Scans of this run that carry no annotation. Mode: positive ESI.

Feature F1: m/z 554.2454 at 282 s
131.081[51], 158.029[53], 177.059[100], 184.078[71], 227.179[63], 245.117[55], 323.137[50], 500.216[114], 501.221[68], 517.359[50], 518.221[124], 536.222[56], 536.257[59], 537.240[54], 537.278[51], 538.232[81], 551.288[56], 554.242[999]

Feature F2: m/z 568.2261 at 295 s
373.272[41], 393.210[173], 394.205[49], 411.221[334], 412.224[81], 429.229[242], 430.235[69], 447.240[180], 448.247[62], 465.253[56], 509.185[104], 527.198[460], 528.202[168], 529.212[50], 545.209[999], 546.209[232], 547.204[60]

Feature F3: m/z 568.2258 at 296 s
393.208[160], 394.216[65], 411.223[535], 412.219[125], 429.232[309], 430.225[48], 447.241[200], 448.241[62], 465.253[71], 491.185[47], 509.193[102], 510.194[72], 527.197[556], 528.206[162], 529.199[54], 545.209[999], 546.214[228], 547.206[66]

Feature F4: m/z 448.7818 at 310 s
135.115[176], 355.264[602], 356.265[199], 373.279[450], 391.281[152], 401.247[234], 410.259[347], 410.754[144], 411.219[141], 419.259[304], 419.766[135], 428.273[302], 429.232[380], 430.234[193], 437.272[686], 437.770[326], 438.274[212], 447.241[999]

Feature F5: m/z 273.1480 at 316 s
115.958[153], 135.078[141], 166.000[158], 172.083[141], 175.106[129], 176.087[124], 191.107[170], 199.101[270], 203.093[236], 206.106[137], 214.112[124], 224.125[999], 227.129[216], 231.183[149], 233.126[514], 251.807[129], 253.852[145], 254.142[174]

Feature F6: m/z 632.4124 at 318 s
145.103[30], 147.117[26], 337.257[27], 355.261[72], 356.265[26], 373.267[45], 411.219[69], 419.260[30], 429.231[169], 430.240[50], 447.240[241], 448.243[68], 449.245[26], 465.255[54], 483.260[25], 605.394[45], 614.905[45], 632.413[999]

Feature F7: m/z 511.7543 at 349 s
135.118[45], 184.074[47], 275.007[51], 279.042[71], 280.065[71], 335.027[115], 481.090[225], 482.092[85], 491.241[132], 491.746[64], 500.246[999], 500.746[325], 501.245[72]

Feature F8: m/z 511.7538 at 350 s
104.106[55], 119.084[80], 158.996[53], 184.075[71], 189.162[57], 261.031[66], 279.042[81], 397.275[57], 425.099[122], 481.096[105], 482.094[55], 491.246[272], 491.758[99], 500.191[75], 500.245[999], 500.750[599], 501.251[148], 509.335[58]

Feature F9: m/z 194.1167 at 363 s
89.062[272], 131.000[82], 135.046[124], 136.045[65], 146.972[62], 165.072[95], 177.103[95], 187.977[92], 194.119[999]

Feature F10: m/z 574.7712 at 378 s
119.087[93], 127.039[238], 159.122[98], 161.134[91], 175.148[84], 201.007[75], 245.042[86], 279.039[131], 424.366[77], 425.101[72], 481.084[394], 541.107[80], 554.255[108], 563.262[999], 563.767[540], 564.261[138], 565.255[73], 574.775[100]

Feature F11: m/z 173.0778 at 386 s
88.955[39], 90.946[61], 115.038[91], 122.005[83], 128.106[72], 130.053[33], 132.002[75], 137.922[77], 149.941[152], 150.012[111], 161.063[69], 166.995[55], 173.076[999]

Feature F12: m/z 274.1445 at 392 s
86.104[736], 88.077[526], 115.070[868], 124.999[657], 136.119[736], 137.102[841], 139.033[999], 175.954[736], 180.946[736], 181.004[579], 193.162[868], 225.073[605], 229.996[631], 237.175[631], 240.097[868], 256.162[552], 257.268[605], 266.943[841]

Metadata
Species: Mus musculus
Mass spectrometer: maXis
Genotype: wild type
Material: feces
Antibiotics: none
Treatment: high-fat diet
Strain: C57Bl/6
Extract: ethanol-water (9:1)
Time: 6 months
Method: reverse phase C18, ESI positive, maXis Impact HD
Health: NASH, obesity
Data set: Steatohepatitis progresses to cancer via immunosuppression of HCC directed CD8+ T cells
